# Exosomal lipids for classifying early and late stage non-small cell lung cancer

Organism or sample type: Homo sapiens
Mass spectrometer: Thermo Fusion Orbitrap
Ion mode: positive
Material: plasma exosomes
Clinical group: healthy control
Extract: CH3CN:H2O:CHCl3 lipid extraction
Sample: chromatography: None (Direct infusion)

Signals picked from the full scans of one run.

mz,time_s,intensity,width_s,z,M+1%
327.078,165,2.0e4,38,-,-
595.868,171,3.5e4,140,-,-
436.309,171,2.7e4,49,-,-
752.790,171,2.5e4,102,-,-
794.606,171,2.4e4,54,-,-
301.211,176,2.4e4,49,-,-
406.953,187,2.8e4,108,-,-
612.181,192,2.8e4,70,-,-
786.601,198,3.4e5,75,-,-
879.741,198,1.4e5,167,-,-
900.801,198,1.3e5,27,-,-
743.689,198,3.5e4,280,-,-
904.833,198,2.9e4,102,-,-
854.584,198,2.6e4,32,-,-
631.114,198,2.6e4,38,-,-
668.874,198,2.4e4,65,-,-
784.584,203,2.8e5,75,-,-
881.757,203,5.9e4,162,-,-
902.729,203,3.2e4,54,-,-
280.162,208,2.8e4,43,-,-
533.341,208,2.8e4,38,-,-
702.645,208,2.7e4,65,-,-
251.185,208,2.7e4,81,-,-
223.169,214,2.4e4,43,-,-
683.491,225,3.3e4,32,-,-
511.328,225,2.7e4,32,-,-
832.241,225,2.7e4,135,-,-
746.890,230,3.1e4,135,-,-
669.180,230,3.0e4,38,-,-
218.139,230,2.5e4,43,-,-
596.899,235,4.0e4,189,-,-
625.236,235,2.4e4,38,-,-
460.924,241,3.4e4,76,-,-
692.480,246,2.5e4,32,-,-
300.326,252,7.1e4,210,-,-
739.650,252,3.0e4,32,-,-
286.274,257,3.7e5,248,-,-
900.801,257,1.7e5,75,-,-
736.543,257,1.0e5,216,1,47
268.263,257,9.3e4,226,-,-
410.472,257,3.9e4,200,-,-
540.535,257,2.6e4,86,-,-
388.254,262,5.9e6,22,1,16
548.504,262,5.4e6,16,1,37
432.280,262,5.3e6,22,1,20
476.307,262,3.7e6,22,1,22
344.228,262,3.3e6,22,1,15
529.462,262,2.8e6,22,1,38
288.290,262,2.2e6,173,1,18
520.333,262,2.1e6,22,1,24
244.263,262,1.8e6,146,1,14
327.201,262,1.7e6,22,1,12
371.228,262,1.4e6,22,-,-
300.202,262,1.3e6,22,1,10
516.302,262,1.2e6,22,1,23
560.328,262,1.2e6,22,1,24
472.275,262,1.2e6,22,1,19
564.359,262,1.2e6,22,1,23
604.354,262,9.0e5,22,1,26
316.321,262,8.7e5,59,1,19
428.249,262,8.1e5,22,-,-
239.149,262,7.4e5,27,1,9
608.473,262,7.2e5,16,-,-
553.459,262,6.7e5,16,1,37
272.295,262,6.5e5,140,1,15
652.500,262,6.3e5,27,-,-
564.447,262,6.3e5,22,-,-
283.175,262,5.8e5,22,-,-
648.380,262,5.4e5,22,1,27
520.421,262,5.0e5,22,-,-
256.175,262,4.8e5,27,-,-
415.254,262,4.5e5,22,-,-
384.223,262,4.2e5,27,-,-
608.385,262,4.1e5,22,1,31
473.399,262,4.1e5,22,1,29
272.258,262,4.0e5,22,-,-
304.285,262,3.3e5,27,-,-
874.786,262,3.2e5,81,-,-
564.499,262,3.0e5,27,-,-
580.494,262,2.8e5,16,-,-
692.407,262,2.5e5,22,-,-
300.290,262,2.4e5,22,-,-
430.265,262,2.1e5,22,-,-
474.291,262,2.1e5,22,-,-
518.317,262,2.0e5,22,-,-
538.432,262,1.9e5,27,-,-
277.180,262,1.9e5,49,-,-
332.316,262,1.9e5,22,-,-
582.458,262,1.8e5,22,-,-
780.548,262,1.8e5,16,-,-
386.239,262,1.7e5,22,-,-
221.117,262,1.6e5,43,-,-
393.298,262,1.2e5,27,-,-
652.412,262,1.2e5,22,-,-
314.305,262,1.2e5,243,-,-
302.269,262,1.1e5,32,-,-
562.343,262,1.0e5,32,-,-
310.310,262,9.8e4,27,-,-
203.107,262,9.7e4,27,-,-
256.263,262,9.3e4,32,-,-
294.240,262,9.2e4,27,-,-
330.300,262,6.8e4,162,-,-
606.370,262,6.7e4,27,-,-
812.616,262,6.3e4,70,-,-
228.232,262,6.2e4,92,-,-
195.102,268,1.3e6,156,1,10
578.514,268,6.9e5,22,1,33
758.570,268,6.4e5,65,-,-
583.470,268,5.2e5,27,1,40
270.279,268,4.4e5,275,-,-
569.454,268,2.9e5,22,1,39
179.107,268,2.3e5,49,-,-
606.546,268,1.9e5,22,-,-
291.195,268,1.8e5,22,-,-
228.269,268,1.7e5,237,-,-
505.425,268,1.5e5,27,-,-
225.112,268,1.4e5,32,-,-
173.450,268,1.4e5,65,-,-
299.162,268,1.3e5,59,-,-
271.154,268,1.3e5,38,-,-
299.185,268,1.2e5,32,-,-
611.501,268,1.1e5,22,-,-
277.216,268,1.1e5,32,-,-
217.159,268,9.7e4,54,-,-
710.702,268,9.0e4,275,-,-
251.164,268,8.8e4,43,-,-
269.175,268,8.2e4,49,-,-
902.817,268,7.9e4,92,-,-
303.193,268,7.7e4,43,-,-
217.084,268,7.7e4,173,-,-
267.159,268,7.7e4,27,-,-
200.237,268,7.6e4,146,-,-
191.107,268,7.2e4,38,-,-
239.091,268,7.1e4,38,-,-
253.180,268,6.8e4,54,-,-
223.096,268,6.7e4,38,-,-
271.274,268,6.6e4,205,-,-
333.204,268,6.5e4,49,-,-
253.143,268,6.0e4,32,-,-
599.444,268,5.6e4,86,-,-
211.096,268,5.6e4,54,-,-
207.138,268,5.4e4,49,-,-
267.195,268,5.2e4,59,-,-
205.159,268,5.0e4,81,-,-
694.496,268,4.7e4,167,-,-
641.149,268,4.6e4,102,-,-
233.154,268,4.4e4,38,-,-
203.143,268,4.3e4,173,-,-
1215.952,268,4.1e4,59,-,-
844.739,268,3.9e4,135,-,-
193.122,273,1.2e6,43,1,11
221.154,273,6.5e5,38,1,14
786.601,273,3.3e5,65,-,-
209.117,273,3.1e5,43,-,-
249.185,273,2.0e5,38,-,-
258.279,273,1.7e5,237,-,-
239.128,273,1.6e5,43,-,-
331.224,273,1.2e5,38,-,-
237.148,273,8.3e4,43,-,-
265.180,273,7.8e4,32,-,-
269.138,273,6.5e4,27,-,-
227.128,273,5.2e4,54,-,-
258.170,273,5.0e4,135,-,-
295.190,273,4.8e4,38,-,-
177.091,273,3.8e4,38,-,-
400.379,273,3.5e4,237,-,-
739.737,273,3.5e4,280,-,-
211.133,273,3.4e4,65,-,-
181.122,273,3.4e4,178,-,-
372.347,273,3.3e4,189,-,-
698.681,273,3.1e4,205,-,-
686.200,273,2.6e4,65,-,-
161.096,279,1.8e5,43,-,-
167.070,279,6.1e4,65,-,-
462.873,279,4.0e4,43,-,-
336.927,279,3.8e4,102,-,-
1215.939,279,3.6e4,49,-,-
193.159,279,2.8e4,146,-,-
219.174,284,1.2e6,167,1,13
784.585,284,2.1e5,38,1,48
255.159,284,1.5e5,54,-,-
298.310,284,1.2e5,275,-,-
223.133,284,1.0e5,65,-,-
283.190,284,9.7e4,49,-,-
225.149,284,6.5e4,54,-,-
1215.910,284,5.0e4,49,-,-
900.801,289,1.4e5,22,-,-
480.841,289,3.1e4,38,-,-
686.418,289,2.9e4,27,-,-
902.816,295,8.1e4,43,-,-
173.450,295,7.9e4,54,-,-
782.570,300,2.3e5,65,-,-
217.107,300,5.5e4,70,-,-
256.300,300,4.1e4,259,-,-
893.700,300,3.6e4,32,-,-
539.162,300,2.5e4,32,-,-
812.616,306,6.0e4,38,1,46
436.413,306,5.5e4,70,-,-
567.892,306,4.9e4,38,-,-
573.161,306,4.5e4,54,-,-
447.904,306,4.0e4,38,-,-
412.853,306,3.3e4,22,-,-
427.378,306,2.6e4,54,-,-
300.895,306,2.5e4,27,-,-
460.924,311,4.6e4,43,-,-
596.899,311,4.5e4,54,-,-
895.715,311,4.3e4,54,-,-
284.910,311,3.9e4,38,-,-
515.891,311,3.8e4,38,-,-
651.866,311,3.3e4,38,-,-
465.218,311,3.1e4,54,-,-
368.883,311,2.9e4,38,-,-
528.912,311,2.7e4,43,-,-
414.431,316,3.4e4,43,-,-
368.425,316,3.1e4,43,-,-
739.650,316,2.8e4,38,-,-
698.255,316,2.8e4,22,-,-
683.491,316,2.6e4,49,-,-
430.088,316,2.5e4,22,-,-
878.817,316,2.4e4,32,-,-
207.174,322,2.0e5,22,-,-
594.161,322,4.7e4,49,-,-
1058.919,322,4.2e4,22,-,-
907.713,322,4.0e4,86,-,-
1216.750,338,1.2e4,33,-,-
851.710,338,8.3e3,43,-,-
437.416,338,7.0e3,49,-,-
585.449,338,6.8e3,49,-,-
696.577,343,8.0e3,38,-,-
202.078,349,2.0e6,60,-,-
611.501,349,1.2e4,38,-,-
776.599,349,9.1e3,38,-,-
631.564,349,8.9e3,38,-,-
893.700,349,8.6e3,44,-,-
218.920,349,8.2e3,22,-,-
294.240,349,8.0e3,38,-,-
424.282,349,8.0e3,43,-,-
1196.824,349,7.7e3,33,-,-
337.308,349,7.4e3,43,-,-
592.494,349,7.3e3,44,-,-
567.892,349,7.3e3,33,-,-
853.726,349,6.8e3,38,-,-
875.710,349,6.8e3,33,-,-
480.841,349,6.7e3,38,-,-
921.731,349,6.7e3,43,-,-
408.381,349,6.6e3,33,-,-
692.406,349,6.6e3,38,-,-
904.833,349,6.6e3,33,-,-
329.243,349,6.5e3,33,-,-
844.739,349,6.4e3,44,-,-
447.904,349,5.8e3,27,-,-
310.310,349,5.7e3,38,-,-
301.211,349,5.4e3,44,-,-
436.870,349,5.0e3,38,-,-
303.193,354,7.7e3,44,-,-
686.418,354,7.0e3,44,-,-
393.298,354,6.9e3,38,-,-
607.549,354,6.6e3,27,-,-
585.428,354,6.4e3,44,-,-
413.266,354,6.3e3,44,-,-
195.138,354,6.1e3,33,-,-
906.710,354,5.6e3,38,-,-
499.905,354,4.8e3,38,-,-
336.927,354,4.5e3,33,-,-
694.496,360,9.9e3,38,-,-
688.630,360,5.4e3,38,-,-
272.186,360,5.3e3,38,-,-
200.062,365,6.7e3,33,-,-
275.162,365,6.2e3,44,-,-
1000.788,365,4.7e3,27,-,-
441.298,365,4.3e3,33,-,-
203.085,387,2.6e5,45,-,-
202.080,392,2.6e3,17,-,-
202.078,404,5.1e5,23,-,-
192.093,404,8.2e2,35,-,-
218.073,404,4.6e2,35,-,-
190.073,410,5.7e2,35,-,-
202.082,410,5.2e2,35,-,-
202.078,416,5.1e5,23,-,-
203.087,416,7.9e2,35,-,-
216.081,416,5.6e2,35,-,-
205.088,416,4.6e2,35,-,-
214.065,422,8.4e2,35,-,-
182.190,439,4.7e5,22,-,-
384.217,439,3.9e5,22,-,-
594.161,439,3.5e5,27,3,122
665.272,439,1.8e5,22,-,-
732.375,439,1.3e5,17,-,-
678.328,439,1.2e5,22,-,-
824.770,439,1.0e5,44,-,-
595.164,439,9.2e4,49,3,140
233.190,439,7.7e4,27,-,-
590.426,445,1.9e6,27,1,31
546.400,445,1.8e6,27,1,33
634.453,445,1.7e6,27,1,33
502.374,445,1.7e6,27,1,26
678.479,445,1.5e6,27,1,34
458.348,445,1.2e6,22,1,26
722.505,445,1.2e6,33,1,40
353.136,445,9.9e5,22,1,18
766.531,445,7.7e5,33,1,41
300.202,445,7.5e5,16,-,-
548.504,445,7.3e5,65,1,35
427.378,445,7.0e5,22,1,23
444.405,445,6.3e5,22,1,27
449.360,445,5.4e5,22,1,25
402.227,445,5.0e5,22,-,-
874.786,445,4.7e5,22,-,-
638.520,445,4.2e5,22,1,38
810.557,445,3.9e5,38,1,42
414.321,445,3.7e5,22,1,24
371.146,445,3.4e5,27,-,-
784.585,445,3.0e5,38,-,-
682.546,445,2.8e5,22,1,38
214.253,445,2.7e5,27,-,-
415.198,445,1.8e5,22,-,-
436.309,445,1.7e5,22,-,-
550.468,445,1.6e5,22,-,-
726.573,445,1.6e5,27,1,48
683.283,445,1.6e5,27,1,44
854.584,445,1.5e5,33,1,60
242.284,445,1.5e5,27,-,-
553.459,445,1.4e5,65,-,-
413.266,445,1.3e5,49,-,-
604.442,445,1.3e5,27,-,-
414.296,445,1.3e5,33,-,-
468.390,445,1.2e5,22,-,-
560.416,445,1.2e5,33,-,-
902.816,445,1.1e5,22,-,-
480.335,445,1.1e5,27,-,-
516.390,445,1.1e5,22,-,-
348.181,445,1.1e5,22,-,-
648.468,445,1.0e5,33,-,-
692.495,445,1.0e5,44,-,-
556.442,445,9.8e4,27,-,-
770.599,445,9.8e4,27,-,-
512.416,445,9.5e4,33,-,-
796.739,445,9.4e4,22,-,-
612.505,445,9.3e4,38,-,-
441.321,445,9.1e4,27,-,-
586.541,445,9.0e4,33,-,-
369.110,445,8.6e4,33,-,-
472.363,445,8.4e4,22,-,-
736.521,445,8.3e4,44,-,-
496.421,445,8.2e4,22,-,-
810.755,445,8.1e4,33,-,-
600.468,445,7.5e4,38,-,-
465.334,445,7.4e4,22,-,-
898.610,445,7.4e4,27,-,-
370.295,445,7.2e4,27,-,-
261.131,445,6.7e4,167,-,-
760.219,445,5.8e4,167,-,-
852.802,445,5.7e4,33,-,-
392.288,445,5.5e4,87,-,-
383.331,445,5.3e4,44,-,-
1058.919,445,4.9e4,32,-,-
420.319,445,4.7e4,22,-,-
922.786,445,4.2e4,81,-,-
533.341,445,4.2e4,167,-,-
569.433,450,1.2e5,59,-,-
1215.861,450,7.0e4,39,-,-
1215.892,450,6.7e4,39,-,-
598.452,450,4.3e4,54,-,-
812.616,456,8.6e4,54,-,-
582.465,456,4.9e4,38,-,-
494.405,456,4.5e4,43,-,-
900.801,461,2.2e5,38,-,-
554.463,461,8.8e4,60,-,-
747.629,461,6.4e4,65,-,-
1057.916,461,6.4e4,32,-,-
551.444,461,6.1e4,65,-,-
299.185,461,4.7e4,22,-,-
726.712,461,4.6e4,43,-,-
638.608,461,4.4e4,92,-,-
607.549,461,4.2e4,75,-,-
211.096,461,4.2e4,81,-,-
520.340,461,4.0e4,140,-,-
647.459,466,7.9e5,130,1,39
786.601,466,4.5e5,44,-,-
563.467,466,5.3e4,54,-,-
685.415,472,1.6e5,129,1,47
904.833,472,4.1e4,43,-,-
524.371,472,3.5e4,38,-,-
882.760,477,3.5e4,22,-,-
786.601,483,4.4e5,48,-,-
472.902,483,3.9e4,27,-,-
844.739,483,3.8e4,38,-,-
919.715,488,4.5e4,145,-,-
440.410,488,3.4e4,97,-,-
627.612,488,3.3e4,48,-,-
739.650,499,4.3e4,102,-,-
459.280,499,4.1e4,75,-,-
649.384,499,3.5e4,70,-,-
489.314,510,4.0e4,48,-,-
464.149,510,3.7e4,43,-,-
924.801,515,4.4e4,135,-,-
894.703,515,3.5e4,43,-,-
445.288,515,3.4e4,54,-,-
900.801,520,2.0e5,38,-,-
902.817,520,1.2e5,81,-,-
